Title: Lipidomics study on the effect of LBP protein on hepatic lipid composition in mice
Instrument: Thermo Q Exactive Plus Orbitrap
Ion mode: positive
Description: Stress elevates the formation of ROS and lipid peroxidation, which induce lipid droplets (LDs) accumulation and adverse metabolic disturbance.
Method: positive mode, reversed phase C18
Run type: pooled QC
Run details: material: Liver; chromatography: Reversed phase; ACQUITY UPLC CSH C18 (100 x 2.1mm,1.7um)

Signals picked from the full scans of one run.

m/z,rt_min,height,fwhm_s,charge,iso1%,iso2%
766.659,15.93,8.8e5,12,-,-,-
327.254,15.93,6.7e5,112,-,-,-
923.714,15.95,1.3e7,8,1,68,-
952.836,15.95,9.8e6,18,1,71,-
939.830,15.95,7.1e6,6,-,-,-
217.182,15.95,4.1e6,17,-,-,-
217.433,15.95,2.8e6,15,-,-,-
891.787,15.95,2.7e6,5,-,-,-
778.695,15.95,2.3e6,4,-,-,-
217.189,15.95,2.3e6,19,-,-,-
939.688,15.95,2.2e6,5,-,-,-
217.439,15.95,1.3e6,20,-,-,-
847.683,15.97,9.7e6,5,1,58,19
912.810,15.97,5.1e6,6,1,60,-
926.820,15.97,4.9e6,7,1,75,-
758.742,15.97,4.2e6,5,-,-,-
858.752,15.97,3.5e6,18,-,-,-
889.672,15.97,2.3e6,7,1,59,-
877.874,15.97,2.2e6,4,-,-,-
210.678,15.97,1.9e6,6,-,-,-
210.684,15.97,1.4e6,18,-,-,-
210.929,15.97,1.2e6,6,-,-,-
1724.402,15.97,9.3e5,4,1,147,-
861.697,15.97,7.8e5,6,-,-,-
802.768,15.99,5.5e6,5,1,69,-
740.679,15.99,2.6e6,4,-,-,-
850.788,15.99,2.4e6,14,1,63,-
887.711,15.99,9.8e5,4,-,-,-
915.687,16.00,5.0e6,10,1,56,-
836.736,16.00,3.4e6,5,1,65,-
895.841,16.00,2.7e6,6,-,-,-
925.789,16.00,2.4e6,13,-,-,-
953.747,16.00,1.7e6,7,-,-,-
1751.425,16.00,1.6e6,5,-,-,-
1776.435,16.00,1.1e6,6,-,-,-
876.805,16.02,7.1e6,5,1,45,-
862.793,16.02,4.3e6,7,1,64,-
797.666,16.02,3.0e6,6,1,57,-
718.819,16.02,2.3e6,4,-,-,-
911.713,16.02,2.2e6,4,-,-,-
